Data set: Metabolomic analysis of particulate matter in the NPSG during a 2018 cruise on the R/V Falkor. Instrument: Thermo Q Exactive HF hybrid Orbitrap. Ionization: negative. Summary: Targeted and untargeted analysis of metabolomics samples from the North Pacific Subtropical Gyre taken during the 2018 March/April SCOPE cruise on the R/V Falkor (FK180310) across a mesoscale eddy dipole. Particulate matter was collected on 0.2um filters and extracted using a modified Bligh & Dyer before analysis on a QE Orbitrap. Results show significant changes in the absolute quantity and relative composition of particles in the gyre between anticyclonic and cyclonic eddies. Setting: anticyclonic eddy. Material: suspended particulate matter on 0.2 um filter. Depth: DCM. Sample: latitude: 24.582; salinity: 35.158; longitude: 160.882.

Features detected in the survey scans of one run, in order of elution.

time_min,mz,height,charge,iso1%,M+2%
16.85,219.087,7.5e4,-,-,-
16.86,90.009,2.4e5,-,-,-
16.86,192.972,1.7e5,-,-,-
16.86,161.046,1.6e5,-,-,-
16.86,198.078,1.6e5,-,-,-
16.86,277.130,1.5e5,-,-,-
16.86,171.138,1.2e5,-,-,-
16.86,289.130,1.0e5,-,-,-
16.86,256.947,1.0e5,-,-,-
16.88,152.917,1.3e5,-,-,-
16.88,174.940,8.3e4,-,-,-
16.92,61.027,2.7e5,-,-,-
16.92,129.091,9.1e4,-,-,-
16.98,191.975,1.7e5,-,-,-
16.98,227.314,1.7e5,-,-,-
16.98,99.019,1.6e5,-,-,-
16.98,60.979,1.2e5,-,-,-
17.00,122.035,6.9e5,-,-,-
17.00,105.045,5.5e5,-,-,-
17.00,134.035,5.3e5,-,-,-
17.00,107.024,4.6e5,-,-,-
17.00,118.040,4.5e5,-,-,-
17.00,95.024,3.8e5,-,-,-
17.00,107.043,3.7e5,-,-,-
17.00,162.066,2.5e5,-,-,-
17.00,202.073,2.2e5,-,-,-
17.00,94.029,1.5e5,-,-,-
17.00,138.030,1.5e5,-,-,-
17.00,164.046,1.5e5,-,-,-
17.00,152.046,1.4e5,-,-,-
17.00,139.050,1.3e5,-,-,-
17.00,100.039,1.0e5,-,-,-
17.01,60.957,2.4e5,-,-,-
17.03,60.870,5.4e5,-,-,-
17.03,133.059,8.4e4,-,-,-
17.04,140.046,1.1e5,-,-,-
17.04,87.019,9.2e4,-,-,-
17.06,60.967,6.1e5,-,-,-
17.07,60.983,6.3e5,-,-,-
17.07,60.869,4.1e5,-,-,-
17.07,152.917,9.3e4,-,-,-
17.09,259.119,1.0e5,-,-,-
17.09,134.960,9.2e4,-,-,-
17.11,61.017,5.8e5,-,-,-
17.14,60.957,2.8e5,-,-,-
17.14,60.974,1.5e5,-,-,-
17.15,131.035,7.1e5,-,-,-
17.15,119.024,2.3e5,-,-,-
17.15,216.089,2.2e5,-,-,-
17.15,146.035,2.1e5,-,-,-
17.15,172.062,1.9e5,-,-,-
17.15,89.013,1.7e5,-,-,-
17.15,61.010,1.7e5,-,-,-
17.15,185.082,1.6e5,-,-,-
17.15,146.071,1.5e5,-,-,-
17.15,157.015,1.4e5,-,-,-
17.15,174.067,1.3e5,-,-,-
17.18,101.060,1.9e5,-,-,-
17.18,60.979,1.3e5,-,-,-
17.18,95.979,1.3e5,-,-,-
17.18,194.930,1.1e5,-,-,-
17.18,129.018,9.6e4,-,-,-
17.18,256.947,9.6e4,-,-,-
17.20,80.011,1.1e5,-,-,-
17.21,101.023,1.4e5,-,-,-
17.21,92.959,1.2e5,-,-,-
17.21,96.056,1.2e5,-,-,-
17.21,346.872,1.1e5,-,-,-
17.23,162.067,2.8e5,-,-,-
17.23,140.046,1.3e5,-,-,-
17.23,165.077,1.1e5,-,-,-
17.23,117.019,9.0e4,-,-,-
17.24,98.966,2.1e5,-,-,-
17.24,94.913,1.6e5,-,-,-
17.24,64.000,1.5e5,-,-,-
17.24,100.039,1.0e5,-,-,-
17.24,156.056,7.8e4,-,-,-
17.26,152.046,1.8e5,-,-,-
17.26,213.073,1.1e5,-,-,-
17.27,133.040,1.7e5,-,-,-
17.27,87.019,6.9e4,-,-,-
17.29,227.315,1.8e5,-,-,-
17.29,84.008,1.4e5,-,-,-
17.29,289.129,8.0e4,-,-,-
17.30,90.009,3.1e5,-,-,-
17.30,69.008,1.8e5,-,-,-
17.30,119.060,1.0e5,-,-,-
17.30,184.062,1.0e5,-,-,-
17.30,203.093,9.0e4,-,-,-
17.30,149.962,8.1e4,-,-,-
17.32,61.036,1.9e5,-,-,-
17.32,123.019,1.0e5,-,-,-
17.32,238.892,9.2e4,-,-,-
17.33,60.870,5.8e5,-,-,-
17.33,89.023,1.2e5,-,-,-
17.33,110.024,8.6e4,-,-,-
17.37,107.037,1.2e5,-,-,-
17.38,65.013,6.7e5,-,-,-
17.38,136.051,6.5e5,-,-,-
17.38,148.961,6.0e5,-,-,-
17.38,82.029,5.8e5,-,-,-
17.38,121.051,5.5e5,-,-,-
17.38,163.062,5.4e5,-,-,-
17.38,134.981,5.0e5,-,-,-
17.38,157.051,4.9e5,-,-,-
17.38,118.040,4.5e5,-,-,-
17.38,150.066,4.5e5,-,-,-
17.38,95.024,4.3e5,-,-,-
17.38,175.062,4.2e5,-,-,-
17.38,133.051,4.1e5,-,-,-
17.38,147.067,4.1e5,-,-,-
17.38,110.035,4.0e5,-,-,-
17.38,124.051,3.9e5,-,-,-
17.38,108.019,3.5e5,-,-,-
17.38,189.078,3.3e5,-,-,-
17.38,111.055,3.3e5,-,-,-
17.38,125.035,3.1e5,-,-,-
17.38,121.040,3.1e5,-,-,-
17.38,138.066,2.3e5,-,-,-
17.38,137.035,2.0e5,-,-,-
17.38,150.030,1.7e5,-,-,-
17.38,190.073,1.7e5,-,-,-
17.38,114.019,1.7e5,-,-,-
17.38,94.004,1.7e5,-,-,-
17.38,166.061,1.5e5,-,-,-
17.38,96.008,1.3e5,-,-,-
17.38,85.028,9.3e4,-,-,-
17.38,219.088,8.8e4,-,-,-
17.38,134.960,8.5e4,-,-,-
17.40,82.040,3.7e5,-,-,-
17.40,205.072,2.4e5,-,-,-
17.40,161.046,2.1e5,-,-,-
17.40,116.024,2.0e5,-,-,-
17.40,249.970,1.5e5,-,-,-
17.40,95.979,1.0e5,-,-,-
17.40,213.149,9.1e4,-,-,-
17.41,143.070,1.0e5,-,-,-
17.44,61.027,2.2e5,-,-,-
17.46,101.034,1.8e5,-,-,-
17.47,150.959,1.2e5,-,-,-
17.49,60.974,2.2e5,-,-,-
17.49,61.008,2.1e5,-,-,-
17.49,110.043,1.3e5,-,-,-
17.49,216.089,1.0e5,-,-,-
17.50,61.009,1.8e5,-,-,-
17.52,66.009,4.1e5,-,-,-
17.52,69.008,1.7e5,-,-,-
17.52,94.029,1.2e5,-,-,-
17.53,100.039,1.4e5,-,-,-
17.53,348.870,1.2e5,-,-,-
17.53,256.947,1.2e5,-,-,-
17.55,133.040,1.6e5,-,-,-
17.55,94.004,1.6e5,-,-,-
17.55,139.050,1.5e5,-,-,-
17.55,166.061,1.4e5,-,-,-
17.55,135.055,1.3e5,-,-,-
17.55,96.056,1.2e5,-,-,-
17.56,165.077,8.9e4,-,-,-
17.56,76.987,8.5e4,-,-,-
17.58,227.316,1.7e5,-,-,-
17.58,61.009,1.6e5,-,-,-
17.59,171.138,1.3e5,-,-,-
17.59,117.018,1.1e5,-,-,-
17.61,60.978,1.3e5,-,-,-
17.61,214.080,7.2e4,-,-,-
17.63,213.149,1.0e5,-,-,-
17.66,166.054,1.1e5,-,-,-
17.69,61.017,2.3e5,-,-,-
17.69,156.000,1.1e5,-,-,-
17.69,198.956,9.2e4,-,-,-
17.70,216.089,1.6e5,-,-,-
17.70,92.959,9.6e4,-,-,-
17.70,191.093,8.8e4,-,-,-
17.72,61.027,2.7e5,-,-,-
17.72,146.035,1.6e5,-,-,-
17.72,127.050,9.5e4,-,-,-
17.72,203.093,9.4e4,-,-,-
17.72,213.073,9.2e4,-,-,-
17.72,108.056,8.4e4,-,-,-
17.73,89.023,1.0e5,-,-,-
17.75,238.949,7.9e4,-,-,-
17.76,60.869,5.8e5,-,-,-
17.76,101.023,1.1e5,-,-,-
17.78,66.009,5.9e5,-,-,-
17.78,122.035,5.5e5,-,-,-
17.78,133.051,3.7e5,-,-,-
17.78,189.078,2.8e5,-,-,-
17.78,160.051,1.8e5,-,-,-
17.78,172.062,1.8e5,-,-,-
17.78,113.035,1.6e5,-,-,-
17.78,198.078,1.5e5,-,-,-
17.78,140.046,1.4e5,-,-,-
17.78,104.024,1.3e5,-,-,-
17.78,138.030,1.2e5,-,-,-
17.78,193.073,1.1e5,-,-,-
17.78,185.082,1.0e5,-,-,-
17.79,130.040,3.6e5,-,-,-
17.79,166.061,1.3e5,-,-,-
17.79,135.055,1.2e5,-,-,-
17.79,152.046,1.1e5,-,-,-
17.81,60.967,5.2e5,-,-,-
17.81,94.913,1.6e5,-,-,-
17.81,173.082,1.5e5,-,-,-
17.82,143.070,1.1e5,-,-,-
17.82,97.065,9.9e4,-,-,-
17.82,259.119,7.9e4,-,-,-
17.84,215.092,1.3e5,-,-,-
17.85,60.974,2.0e5,-,-,-
17.87,256.947,1.4e5,-,-,-
17.87,249.970,1.3e5,-,-,-
17.90,150.959,1.1e5,-,-,-
17.90,149.962,9.6e4,-,-,-
17.93,98.966,1.6e5,-,-,-
17.95,60.869,5.3e5,-,-,-
17.95,94.963,1.0e5,-,-,-
17.96,66.009,3.0e5,-,-,-
17.96,201.077,1.1e5,-,-,-
17.96,140.046,9.1e4,-,-,-
17.98,96.056,9.8e4,-,-,-
17.98,134.960,9.0e4,-,-,-
17.99,147.067,2.4e5,-,-,-
17.99,119.024,1.9e5,-,-,-
17.99,89.013,1.6e5,-,-,-
17.99,116.024,1.5e5,-,-,-
17.99,146.035,1.1e5,-,-,-
18.02,133.984,4.1e5,-,-,-
18.02,135.982,7.1e4,-,-,-
18.04,178.062,8.1e4,-,-,-
18.05,129.091,1.3e5,-,-,-
18.05,346.872,9.3e4,-,-,-
18.05,176.046,6.6e4,-,-,-
18.07,60.870,5.3e5,-,-,-
18.07,146.071,2.1e5,-,-,-
18.07,174.066,1.1e5,-,-,-
18.07,96.976,5.6e4,-,-,-
18.08,101.023,1.2e5,-,-,-
18.08,60.973,1.2e5,-,-,-
18.08,256.947,1.2e5,-,-,-
18.08,174.974,8.8e4,-,-,-
18.10,152.046,1.8e5,-,-,-
18.10,133.040,1.6e5,-,-,-
18.10,116.024,1.5e5,-,-,-
18.10,123.019,1.4e5,-,-,-
18.10,87.019,1.1e5,-,-,-
18.11,61.009,1.4e5,-,-,-
18.11,155.999,1.3e5,-,-,-
18.13,96.008,1.5e5,-,-,-
18.13,129.018,5.6e4,-,-,-
18.15,61.002,3.5e5,-,-,-
18.16,206.952,2.2e5,-,-,-
18.16,185.082,1.2e5,-,-,-
18.16,108.055,1.2e5,-,-,-
18.16,213.149,9.2e4,-,-,-
18.16,138.030,8.9e4,-,-,-
18.18,90.009,3.3e5,-,-,-
18.18,203.093,1.1e5,-,-,-
18.18,135.055,1.1e5,-,-,-
18.18,105.959,1.0e5,-,-,-
18.19,66.009,3.8e5,-,-,-
18.19,111.019,2.6e5,-,-,-
18.19,76.003,1.5e5,-,-,-
18.19,139.050,1.5e5,-,-,-
18.19,202.073,1.3e5,-,-,-
18.19,110.043,1.2e5,-,-,-
18.19,134.071,8.9e4,-,-,-
18.21,215.092,1.2e5,-,-,-
18.21,174.940,9.9e4,-,-,-
18.21,118.941,7.8e4,-,-,-
18.22,60.967,4.9e5,-,-,-
18.22,96.056,1.1e5,-,-,-
18.22,272.924,8.6e4,-,-,-
18.24,61.017,5.5e5,-,-,-
18.25,256.947,1.2e5,-,-,-
18.28,85.028,1.1e5,-,-,-
18.30,92.959,1.3e5,-,-,-
18.31,213.073,1.1e5,-,-,-
18.31,191.057,8.8e4,-,-,-
18.34,60.870,4.5e5,-,-,-
18.34,69.008,2.1e5,-,-,-
18.34,155.999,8.3e4,-,-,-
18.36,94.004,1.4e5,-,-,-
18.36,152.046,1.3e5,-,-,-
18.36,346.872,1.3e5,-,-,-
18.36,161.046,1.1e5,-,-,-
18.36,138.030,9.8e4,-,-,-
18.36,120.019,7.9e4,-,-,-
18.37,133.051,3.7e5,-,-,-
18.37,135.970,1.6e5,-,-,-
18.37,116.933,1.3e5,-,-,-
18.37,94.029,1.0e5,-,-,-
18.37,127.050,8.5e4,-,-,-
18.39,87.044,2.3e5,-,-,-
18.39,157.015,1.4e5,-,-,-
18.39,61.005,1.3e5,-,-,-
18.39,89.023,9.7e4,-,-,-
18.39,171.138,9.4e4,-,-,-
18.41,105.959,1.3e5,-,-,-
18.42,238.949,1.4e5,-,-,-
18.44,60.957,2.1e5,-,-,-
18.44,60.979,1.8e5,-,-,-
18.44,227.316,1.7e5,-,-,-
18.45,102.988,3.0e5,-,-,-
18.47,61.017,6.6e5,-,-,-
18.47,60.870,5.4e5,-,-,-
18.47,61.027,2.6e5,-,-,-
18.48,61.036,3.2e5,-,-,-
18.48,94.963,1.1e5,-,-,-
18.48,155.999,1.1e5,-,-,-
18.51,60.967,7.1e5,-,-,-
18.51,60.957,2.8e5,-,-,-
18.51,94.992,1.2e5,-,-,-
18.53,134.981,4.1e5,-,-,-
18.53,84.008,1.7e5,-,-,-
18.53,61.009,1.6e5,-,-,-
18.53,141.965,9.5e4,-,-,-
18.54,81.045,6.3e5,-,-,-
18.54,146.071,2.3e5,-,-,-
18.54,60.974,2.1e5,-,-,-
18.54,114.019,1.8e5,-,-,-
18.54,160.062,1.3e5,-,-,-
18.54,188.057,1.2e5,-,-,-
18.54,214.933,8.4e4,-,-,-
18.56,227.321,2.0e5,-,-,-
18.56,161.082,1.3e5,-,-,-
18.56,125.899,1.1e5,-,-,-
18.56,144.974,8.8e4,-,-,-
18.57,61.027,1.4e5,-,-,-
18.57,173.977,7.6e4,-,-,-
18.59,133.040,2.2e5,-,-,-
18.59,119.024,2.2e5,-,-,-
18.59,61.009,1.9e5,-,-,-
18.59,94.029,1.4e5,-,-,-
18.59,228.089,1.3e5,-,-,-
18.59,164.082,1.2e5,-,-,-
18.60,131.035,6.8e5,-,-,-
18.60,105.045,6.3e5,-,-,-
18.60,121.051,6.3e5,-,-,-
18.60,120.056,6.1e5,-,-,-
18.60,130.040,5.3e5,-,-,-
18.60,118.040,5.2e5,-,-,-
18.60,133.051,4.8e5,-,-,-
18.60,157.051,4.7e5,-,-,-
18.60,171.067,4.5e5,-,-,-
18.60,121.040,3.5e5,-,-,-
18.60,138.066,3.2e5,-,-,-
18.60,90.009,3.2e5,-,-,-
18.60,186.078,3.2e5,-,-,-
18.60,189.078,3.1e5,-,-,-
18.60,147.067,3.0e5,-,-,-
18.60,87.008,2.8e5,-,-,-
18.60,177.077,2.7e5,-,-,-
18.60,160.051,2.7e5,-,-,-
18.60,187.062,2.4e5,-,-,-
18.60,161.046,2.1e5,-,-,-
18.60,201.077,2.0e5,-,-,-
18.60,89.013,2.0e5,-,-,-
18.60,198.078,1.9e5,-,-,-
18.60,172.062,1.8e5,-,-,-
18.60,135.055,1.8e5,-,-,-
18.60,191.057,1.5e5,-,-,-
18.60,156.056,1.4e5,-,-,-
18.60,149.962,1.1e5,-,-,-
18.60,200.094,1.1e5,-,-,-
18.60,184.062,1.1e5,-,-,-
18.60,108.056,8.3e4,-,-,-
18.60,203.057,6.4e4,-,-,-
18.62,107.024,7.0e5,-,-,-
18.62,65.997,6.9e5,-,-,-
18.62,95.024,5.6e5,-,-,-
18.62,110.035,5.4e5,-,-,-
18.62,82.040,5.2e5,-,-,-
18.62,86.024,5.1e5,-,-,-
18.62,108.019,4.5e5,-,-,-
18.62,124.051,4.5e5,-,-,-
18.62,93.008,4.0e5,-,-,-
18.62,149.046,3.7e5,-,-,-
18.62,97.040,3.7e5,-,-,-
18.62,69.008,2.6e5,-,-,-
18.62,116.024,2.6e5,-,-,-
18.62,178.062,1.8e5,-,-,-
18.62,173.082,1.7e5,-,-,-
18.62,134.071,1.4e5,-,-,-
18.62,151.051,1.2e5,-,-,-
18.62,85.028,1.1e5,-,-,-
18.64,100.003,8.8e4,-,-,-
18.68,60.967,4.1e5,-,-,-
18.68,155.999,8.6e4,-,-,-
18.70,111.055,4.7e5,-,-,-
18.70,99.019,2.8e5,-,-,-
18.70,140.046,2.2e5,-,-,-
18.70,139.050,2.1e5,-,-,-
18.70,246.930,1.3e5,-,-,-
18.70,203.093,1.3e5,-,-,-
18.71,215.093,1.5e5,-,-,-
18.71,72.008,8.8e4,-,-,-
18.74,150.959,9.9e4,-,-,-
18.76,61.027,2.1e5,-,-,-
18.76,123.019,1.9e5,-,-,-
18.77,174.974,1.0e5,-,-,-
18.77,95.979,9.2e4,-,-,-
